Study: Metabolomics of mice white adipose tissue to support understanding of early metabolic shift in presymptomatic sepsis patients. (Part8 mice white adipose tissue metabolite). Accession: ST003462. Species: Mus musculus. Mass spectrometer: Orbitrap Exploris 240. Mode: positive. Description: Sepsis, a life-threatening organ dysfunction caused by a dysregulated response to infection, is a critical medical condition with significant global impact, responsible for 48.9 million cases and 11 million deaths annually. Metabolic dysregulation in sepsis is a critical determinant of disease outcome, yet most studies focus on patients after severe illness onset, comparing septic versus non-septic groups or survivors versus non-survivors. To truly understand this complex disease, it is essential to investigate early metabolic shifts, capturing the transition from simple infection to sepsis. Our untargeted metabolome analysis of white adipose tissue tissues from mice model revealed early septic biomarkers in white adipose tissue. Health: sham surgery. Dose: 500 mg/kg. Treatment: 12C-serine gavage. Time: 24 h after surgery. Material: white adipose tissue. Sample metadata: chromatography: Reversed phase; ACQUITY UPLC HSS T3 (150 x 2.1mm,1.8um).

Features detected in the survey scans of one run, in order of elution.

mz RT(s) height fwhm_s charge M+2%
87.084 758 2.0e5 11 - -
481.817 758 8.6e4 104 - -
187.133 758 7.0e4 55 - -
328.011 758 6.9e4 10 - -
155.047 758 5.8e4 10 - -
253.946 758 5.6e4 5 - -
489.314 759 6.7e4 5 - -
422.311 759 6.0e4 5 - -
241.143 759 5.8e4 7 - -
672.526 760 2.2e5 12 1 -
135.117 760 7.8e4 160 - -
221.154 760 6.2e4 5 - -
257.267 760 6.0e4 6 - -
491.309 760 8.6e4 34 - -
187.096 760 6.5e4 7 - -
246.178 760 6.3e4 7 - -
549.507 760 6.0e4 9 - -
336.326 760 5.9e4 10 - -
244.191 761 8.8e4 68 - -
89.964 761 8.5e4 35 - -
297.242 761 6.8e4 18 - -
278.246 761 6.4e4 5 - -
469.329 761 6.3e4 26 - -
315.253 761 6.2e4 9 - -
121.955 761 5.4e4 4 - -
522.597 761 5.2e4 11 - -
172.170 762 7.6e4 54 - -
422.348 762 6.0e4 6 - -
376.820 762 6.0e4 8 - -
89.085 762 8.1e4 126 - -
700.261 762 6.9e4 19 - -
230.890 762 6.2e4 19 - -
225.185 762 5.9e4 11 - -
760.464 763 7.5e4 28 - -
313.310 763 7.1e4 9 - -
355.286 763 6.6e4 6 - -
440.268 763 5.4e4 5 - -
628.499 764 2.7e5 12 1 -
237.221 764 7.9e4 13 - -
533.340 764 6.6e4 5 - -
158.118 764 6.2e4 16 - -
114.055 764 6.1e4 20 - -
256.300 764 5.4e4 7 - -
106.086 764 6.4e4 5 - -
585.476 765 1.4e5 9 - -
207.159 765 7.9e4 5 - -
513.417 765 5.2e4 5 - -
143.070 766 6.3e4 18 - -
114.066 766 6.2e4 10 - -
653.406 766 6.3e4 11 - -
177.112 766 5.8e4 8 - -
469.798 766 5.7e4 7 - -
584.473 767 3.6e5 13 - -
587.867 767 7.6e4 7 - -
326.147 767 7.3e4 6 - -
518.813 767 7.3e4 20 - -
268.227 767 5.3e4 7 - -
285.221 768 1.2e5 7 - -
489.314 768 9.6e4 7 - -
564.359 768 8.4e4 74 - -
150.112 768 6.3e4 11 - -
337.932 768 6.2e4 12 - -
213.112 768 5.6e4 7 - -
67.054 768 5.5e4 6 - -
481.891 768 5.4e4 7 - -
213.185 769 7.1e4 75 - -
93.070 769 6.0e4 8 - -
540.447 769 4.5e5 13 1 -
625.588 769 7.1e4 10 - -
196.126 769 7.0e4 5 - -
366.373 769 5.8e4 7 - -
125.107 769 5.7e4 5 - -
327.078 770 7.5e4 32 - -
495.224 770 6.6e4 10 - -
135.102 770 6.5e4 18 - -
135.969 770 5.9e4 9 - -
522.598 770 5.3e4 4 - -
175.036 771 7.4e4 12 - -
88.022 771 7.2e4 41 - -
551.346 771 7.1e4 7 - -
184.144 771 6.0e4 22 - -
309.241 771 6.0e4 23 - -
229.143 771 6.0e4 5 - -
152.969 771 7.4e4 11 - -
609.881 771 6.0e4 15 - -
141.001 771 5.9e4 10 - -
522.753 771 5.9e4 6 - -
445.120 772 1.1e5 5 - -
494.173 772 8.2e4 4 - -
184.133 772 7.5e4 38 - -
481.891 772 6.4e4 5 - -
106.086 772 5.4e4 4 - -
496.421 773 3.5e5 13 1 -
595.371 773 8.2e4 5 - -
402.358 773 5.3e4 9 - -
87.077 773 2.4e5 33 - -
320.921 773 6.4e4 9 - -
684.203 773 6.3e4 5 - -
156.102 773 5.9e4 4 - -
241.142 773 5.4e4 7 - -
